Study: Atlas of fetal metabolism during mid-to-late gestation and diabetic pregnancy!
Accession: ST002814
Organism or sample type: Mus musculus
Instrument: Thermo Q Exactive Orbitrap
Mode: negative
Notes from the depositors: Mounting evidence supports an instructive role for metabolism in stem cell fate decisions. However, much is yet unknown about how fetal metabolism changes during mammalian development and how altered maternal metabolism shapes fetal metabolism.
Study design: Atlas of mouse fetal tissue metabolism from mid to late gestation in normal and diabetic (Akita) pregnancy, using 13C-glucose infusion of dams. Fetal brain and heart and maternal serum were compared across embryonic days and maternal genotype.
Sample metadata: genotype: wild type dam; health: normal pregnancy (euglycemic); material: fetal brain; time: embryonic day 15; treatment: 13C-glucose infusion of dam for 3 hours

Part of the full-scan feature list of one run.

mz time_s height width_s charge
638.6791 1139 4.1e4 34 -
392.7808 1139 4.1e4 24 -
698.6161 1139 4.1e4 24 -
202.8992 1139 3.9e4 27 -
116.9390 1139 3.6e4 27 -
238.8827 1139 3.4e4 76 -
219.8799 1139 3.3e4 20 -
210.8796 1139 3.3e4 17 -
401.7805 1139 3.2e4 24 -
598.7252 1139 3.2e4 38 -
179.9273 1139 3.0e4 24 -
141.9526 1139 3.0e4 34 -
115.0146 1139 3.0e4 34 -
440.7662 1139 2.9e4 20 -
74.9721 1139 2.8e4 45 -
577.6837 1139 2.8e4 34 -
341.8174 1139 2.8e4 20 -
303.8236 1139 2.8e4 21 -
276.8928 1139 2.6e4 34 -
158.9095 1139 2.6e4 31 -
310.8359 1139 2.6e4 14 -
144.9522 1139 2.5e4 27 -
138.9224 1139 2.5e4 17 -
567.6921 1139 2.4e4 45 -
340.8270 1139 2.3e4 69 -
357.7914 1139 2.3e4 34 -
244.8908 1139 2.2e4 24 -
736.6356 1139 2.2e4 51 -
220.8509 1139 2.1e4 31 -
138.9893 1139 2.0e4 31 -
517.7150 1139 2.0e4 48 -
525.7022 1139 2.0e4 31 -
180.9498 1139 2.0e4 27 -
497.7382 1139 1.7e4 48 -
500.7038 1139 1.6e4 34 -
116.9447 1142 2.0e5 24 -
116.9529 1142 1.9e5 31 -
116.9609 1142 1.2e5 31 -
232.9029 1142 9.3e4 38 -
172.9149 1142 9.2e4 96 -
160.9261 1142 7.4e4 24 -
266.0085 1142 6.0e4 93 -
674.6362 1142 5.8e4 55 -
150.9572 1142 5.5e4 62 -
198.8743 1142 5.3e4 31 -
514.6788 1142 5.2e4 55 -
236.8686 1142 5.1e4 17 -
100.9626 1142 4.9e4 34 -
160.9526 1142 4.6e4 28 -
236.8214 1142 4.3e4 31 -
116.9238 1142 4.2e4 34 -
154.8934 1142 4.2e4 24 -
97.9630 1142 3.7e4 31 -
176.9366 1142 3.3e4 41 -
796.5735 1142 3.2e4 41 -
158.9350 1142 2.5e4 38 -
628.6615 1142 2.4e4 38 -
834.5287 1142 2.3e4 48 -
622.7050 1142 2.3e4 45 -
608.6850 1142 2.2e4 27 -
678.6363 1142 2.2e4 51 -
118.9416 1142 1.6e4 27 -
774.5908 1142 1.6e4 45 -
151.0378 1142 1.3e4 58 -
116.9721 1145 1.9e5 51 -
182.9353 1145 8.5e4 124 -
182.9699 1145 6.7e4 106 -
116.9643 1145 3.9e4 31 -
576.6788 1145 3.8e4 48 -
130.9730 1145 3.3e4 45 -
516.7166 1145 2.7e4 38 -
620.6745 1145 2.1e4 28 -
820.5529 1145 2.0e4 17 -
635.6493 1145 1.9e4 34 -
736.5712 1145 1.7e4 48 -
760.6170 1145 1.5e4 34 -
194.9470 1149 8.8e4 62 -
676.6338 1149 3.4e4 51 -
712.5916 1149 2.7e4 48 -
222.0186 1149 2.6e4 96 -
566.6930 1149 2.5e4 34 -
150.9448 1149 2.2e4 38 -
697.6182 1149 2.0e4 21 -
568.6917 1149 1.9e4 31 -
568.6456 1149 1.8e4 41 -
856.5101 1156 2.0e4 45 -
182.9534 1159 6.3e4 41 -
187.0953 1159 1.5e4 97 -
182.9380 1163 3.0e4 27 -
518.7307 1163 1.2e4 34 -
540.7215 1163 1.1e4 24 -
251.1631 1163 1.1e4 83 -
178.9011 1166 1.5e4 167 -
702.6225 1166 1.2e4 27 -
154.0600 1170 1.1e4 101 -
470.7575 1173 1.3e4 34 -
534.7056 1176 1.2e4 24 -
370.8018 1180 1.9e4 38 -
117.9526 1180 1.3e4 44 -
270.8466 1180 1.0e4 28 -
296.8468 1180 9.8e3 31 -
182.9955 1183 2.3e4 154 -
396.7926 1183 2.0e4 48 -
458.7397 1183 1.2e4 21 -
496.7504 1183 1.1e4 34 -
520.7266 1183 9.7e3 34 -
336.8059 1187 1.9e4 21 -
272.8356 1187 1.8e4 41 -
184.9504 1187 1.7e4 45 -
392.7712 1187 1.3e4 31 -
294.8491 1190 2.8e4 34 -
376.7960 1190 2.5e4 41 -
380.8195 1190 2.4e4 45 -
256.8936 1190 1.6e4 45 -
403.9193 1190 1.3e4 28 -
458.7970 1190 1.2e4 52 -
240.8809 1190 1.2e4 38 -
466.7575 1190 1.0e4 38 -
474.7716 1190 1.0e4 17 -
348.8365 1190 9.6e3 24 -
254.8607 1194 4.4e4 41 -
298.8742 1194 3.4e4 35 -
266.8906 1194 1.8e4 34 -
442.7655 1194 1.6e4 38 -
482.7583 1194 1.6e4 24 -
425.9013 1194 1.0e4 17 -
182.9538 1197 5.5e4 142 -
216.9290 1197 5.3e4 35 -
304.8671 1197 4.8e4 31 -
382.8150 1197 3.9e4 31 -
360.8219 1197 3.1e4 31 -
320.8312 1197 2.4e4 28 -
448.7861 1197 2.2e4 25 -
182.9772 1197 1.9e4 38 -
426.7919 1197 1.7e4 28 -
280.8732 1197 1.4e4 25 -
343.9563 1197 1.3e4 24 -
426.8048 1197 1.3e4 52 -
324.8534 1197 1.3e4 31 -
354.8279 1197 1.2e4 17 -
332.8627 1197 1.2e4 31 -
303.9639 1197 1.2e4 34 -
338.8420 1197 1.1e4 21 -
408.8039 1197 1.1e4 21 -
99.0061 1197 1.0e4 25 -
387.9458 1197 9.5e3 17 -
326.8488 1201 7.2e4 28 -
210.9240 1201 4.8e4 38 -
278.8752 1201 4.3e4 31 -
344.8481 1201 2.7e4 45 -
182.9452 1201 2.4e4 31 -
256.8615 1201 1.6e4 28 -
364.8457 1201 1.5e4 31 -
192.9137 1201 1.4e4 35 -
328.8468 1201 1.2e4 18 -
386.8233 1201 1.0e4 21 -
270.8910 1204 4.5e4 38 -
182.9371 1204 4.5e4 35 -
222.9084 1204 3.3e4 28 -
250.9166 1204 2.5e4 42 -
366.8410 1204 2.3e4 31 -
182.9809 1204 2.1e4 31 -
123.9444 1204 2.0e4 25 -
174.9159 1204 1.7e4 42 -
240.9198 1204 1.6e4 39 -
287.9904 1204 1.4e4 42 -
410.8191 1204 1.3e4 39 -
178.9319 1204 1.2e4 42 -
310.8829 1204 1.1e4 56 -
352.8382 1204 9.5e3 46 -
224.9068 1204 9.5e3 35 -
409.9273 1204 9.4e3 18 -
244.9037 1207 1.1e5 46 -
282.9008 1207 2.7e4 38 -
288.8930 1207 2.4e4 170 -
432.8122 1207 1.7e4 25 -
292.8728 1207 1.2e4 35 -
187.9321 1207 1.1e4 39 -
322.8686 1207 1.1e4 59 -
442.8256 1207 9.8e3 56 -
310.8751 1211 4.8e4 46 -
238.8870 1211 4.8e4 53 -
370.8495 1211 2.3e4 46 -
327.9824 1211 1.9e4 49 -
330.8570 1211 1.5e4 59 -
392.8306 1211 1.5e4 52 -
240.8877 1211 1.5e4 35 -
196.9299 1211 1.4e4 28 -
306.0006 1211 1.2e4 38 -
393.9534 1211 1.1e4 56 -
262.9014 1214 4.2e4 38 1
328.8756 1214 2.2e4 170 -
166.0594 1214 1.1e4 52 -
454.8321 1214 9.3e3 28 -
182.9548 1218 5.3e4 139 -
350.8674 1218 1.9e4 52 -
304.8581 1218 1.5e4 60 -
476.8133 1218 9.4e3 46 -
103.9969 1222 1.0e4 200 -
296.8800 1225 1.8e4 208 -
184.9844 1225 1.8e4 66 -
266.9272 1229 2.4e4 159 -
160.9626 1232 2.0e4 163 -
171.9580 1232 1.1e4 193 -
200.9552 1236 6.6e4 159 -
166.9552 1236 5.9e4 189 -
224.9134 1236 1.8e4 169 -
166.0588 1236 1.0e4 63 -
158.9418 1239 2.5e4 169 -
260.9216 1239 1.1e4 156 -
182.9371 1242 5.2e4 35 -
183.0278 1242 2.5e4 17 -
300.9142 1242 1.5e4 159 -
94.9693 1242 9.7e3 24 -
447.9923 1246 1.2e4 190 -
294.9092 1250 3.9e4 166 -
118.9495 1250 1.8e4 176 -
316.8901 1250 1.4e4 170 -
312.8994 1253 2.1e4 159 -
184.9332 1253 2.1e4 70 -
352.8914 1253 1.3e4 166 -
252.9415 1263 2.7e4 152 -
234.9427 1267 3.6e4 163 -
182.9458 1267 1.9e4 25 -
276.9241 1267 1.5e4 156 -
306.0742 1267 9.9e3 170 -
254.9170 1270 1.4e5 173 -
134.9834 1270 6.5e4 163 -
234.9306 1270 1.7e4 166 -
136.9600 1270 1.1e4 159 -
120.9702 1274 1.7e5 480 -
376.8575 1274 2.7e4 176 -
254.9290 1274 1.8e4 145 -
256.9138 1277 1.2e4 162 -
189.9565 1277 1.2e4 152 -
232.9474 1281 2.2e4 149 -
78.9572 1281 1.9e4 262 -
276.8992 1281 1.8e4 169 -
76.9895 1281 1.4e4 180 -
94.9817 1281 1.1e4 73 -
320.8887 1281 9.9e3 132 -
342.8698 1281 9.7e3 163 -
154.9700 1284 3.7e4 156 -
255.9165 1284 1.6e4 169 -
184.9355 1284 1.0e4 104 -
154.9576 1288 5.7e4 176 -
178.9734 1288 2.6e4 163 -
166.0596 1288 1.6e4 59 -
182.9425 1295 2.0e4 111 -
194.9623 1295 1.9e4 153 -
184.9509 1295 1.7e4 66 -
232.9349 1295 1.2e4 162 -
173.9679 1298 1.3e4 149 -
370.8898 1298 1.1e4 139 -
192.9174 1298 1.0e4 142 -
290.9254 1298 1.0e4 146 -
182.9863 1302 6.4e4 87 -
182.9296 1302 3.0e4 28 -
198.9473 1305 1.5e4 170 -
258.9458 1305 1.4e4 146 -
272.9143 1305 1.3e4 139 -
96.9581 1305 1.3e4 245 -
192.9737 1308 2.3e4 156 -
152.9813 1312 3.3e4 156 -
251.9451 1312 2.3e4 172 -
372.8734 1312 1.6e4 156 -
182.9541 1315 5.4e4 85 -
176.9398 1315 2.6e4 156 -
99.0066 1319 9.3e3 70 -
182.9344 1322 6.5e4 87 -
168.9589 1322 3.7e4 152 -
166.0595 1322 1.4e4 31 -
268.9182 1322 1.1e4 128 -
505.9841 1322 9.4e3 193 -
212.9483 1326 2.2e4 149 -
165.9412 1326 1.0e4 149 -
138.9807 1330 1.4e4 221 -
194.9502 1333 1.1e5 160 -
148.9597 1333 3.1e4 149 -
394.8558 1333 1.0e4 152 -
250.9456 1336 2.2e5 179 -
176.9337 1336 4.7e4 162 -
182.8963 1336 2.2e4 24 -
288.0681 1336 1.8e4 179 -
292.9141 1336 1.8e4 149 -
328.8851 1336 1.2e4 152 -
112.9339 1336 1.1e4 159 -
133.0162 1336 1.0e4 156 -
129.0365 1336 9.7e3 243 -
172.9682 1340 2.2e5 180 -
350.8916 1340 1.1e4 128 -
208.9515 1340 1.0e4 142 -
410.8320 1340 1.0e4 159 -
74.9920 1343 7.8e4 201 -
182.9291 1343 2.9e4 57 -
172.9745 1343 2.3e4 145 -
312.9076 1343 1.9e4 139 -
300.9022 1343 1.5e4 163 -
114.9496 1350 4.1e4 194 -
166.0596 1350 1.7e4 27 -
124.0383 1350 1.2e4 264 -
245.9755 1350 1.1e4 214 -
114.9843 1350 9.8e3 93 -
388.8502 1353 1.1e4 173 -
248.9255 1353 1.1e4 159 -
120.9944 1353 9.6e3 167 -
90.9694 1357 2.0e5 190 -
156.9409 1357 1.7e5 159 -
140.9634 1357 1.4e5 163 1
280.9034 1357 3.0e4 138 -
132.9822 1357 2.6e4 138 -
188.9523 1357 2.2e4 142 -
214.9316 1357 2.0e4 121 -
238.9465 1357 1.8e4 142 -
256.8887 1357 1.7e4 128 -
190.9167 1357 1.5e4 83 -
75.9928 1357 1.2e4 190 -
174.9722 1357 1.0e4 149 -
125.0223 1357 9.7e3 263 -
180.9560 1360 1.2e5 159 1
222.9130 1360 9.6e4 156 -
109.0387 1360 9.1e4 58 -
140.9760 1360 8.4e4 186 -
246.9278 1360 7.2e4 159 -
83.0232 1360 6.1e4 51 -
136.0495 1360 5.0e4 65 -
134.9589 1360 4.3e4 180 -
125.0335 1360 3.8e4 107 -
268.0691 1360 3.4e4 156 -
122.0339 1360 3.2e4 62 -
158.9739 1360 3.2e4 153 -
148.0494 1360 3.2e4 103 -
134.0338 1360 2.9e4 100 -
97.0388 1360 2.5e4 65 -
113.0336 1360 2.5e4 121 -
262.9053 1360 2.4e4 142 -
107.0231 1360 2.3e4 65 -
108.0182 1360 2.3e4 34 -
127.0492 1360 2.2e4 193 -
290.0147 1360 2.1e4 145 -
124.0495 1360 1.9e4 65 -
95.0231 1360 1.8e4 107 -
305.9917 1360 1.8e4 152 -
110.0339 1360 1.8e4 121 -
306.8948 1360 1.7e4 156 -
152.0442 1360 1.6e4 55 -
140.0444 1360 1.6e4 58 -
82.0279 1360 1.6e4 137 -
99.0180 1360 1.5e4 110 -
92.0235 1360 1.5e4 58 -
123.0179 1360 1.4e4 51 -
346.8741 1360 1.4e4 128 -
138.0651 1360 1.3e4 51 -
330.0065 1360 1.2e4 100 -
288.8844 1360 1.2e4 146 -
284.0463 1360 1.1e4 149 -
111.0544 1360 1.1e4 103 -
141.0284 1360 1.1e4 96 -
240.0203 1360 1.1e4 117 -
371.9626 1360 1.0e4 138 -
118.0391 1360 1.0e4 124 -
224.9457 1360 9.9e3 149 -
264.0353 1360 9.5e3 69 -
122.9655 1363 2.0e5 183 -
188.9371 1363 1.4e5 179 -
106.0390 1363 1.4e5 55 -
312.0087 1363 6.1e4 64 -
206.9476 1363 6.1e4 179 -
162.9582 1363 4.1e4 172 -
294.9011 1363 3.6e4 34 -
132.0546 1363 3.0e4 58 -
137.0335 1363 2.6e4 165 -
163.0603 1363 2.3e4 113 -
107.0343 1363 1.9e4 47 -
91.0284 1363 1.9e4 27 -
334.8924 1363 1.9e4 162 -
150.0650 1363 1.7e4 34 -
120.0546 1363 1.2e4 124 -
152.9690 1363 1.2e4 145 -
121.0499 1363 1.1e4 31 -
130.0394 1363 1.0e4 127 -
115.0493 1363 1.0e4 399 -
100.0020 1363 1.0e4 190 -
440.0034 1363 9.3e3 31 -
228.9299 1367 1.0e5 172 -
272.0166 1367 3.3e4 75 -
377.9799 1367 2.7e4 34 -
182.9447 1367 2.6e4 62 -
315.8828 1367 1.4e4 176 -
312.9119 1367 1.2e4 23 -
393.9535 1367 9.5e3 23 -
328.9223 1370 1.7e5 176 -
354.8758 1370 4.8e4 169 -
195.9036 1370 4.8e4 23 -
117.9266 1370 4.0e4 20 -
332.8935 1370 3.5e4 165 -
272.8811 1370 3.1e4 20 -
264.1584 1370 2.6e4 30 -
336.8653 1370 2.5e4 197 -
143.9134 1370 2.0e4 27 -
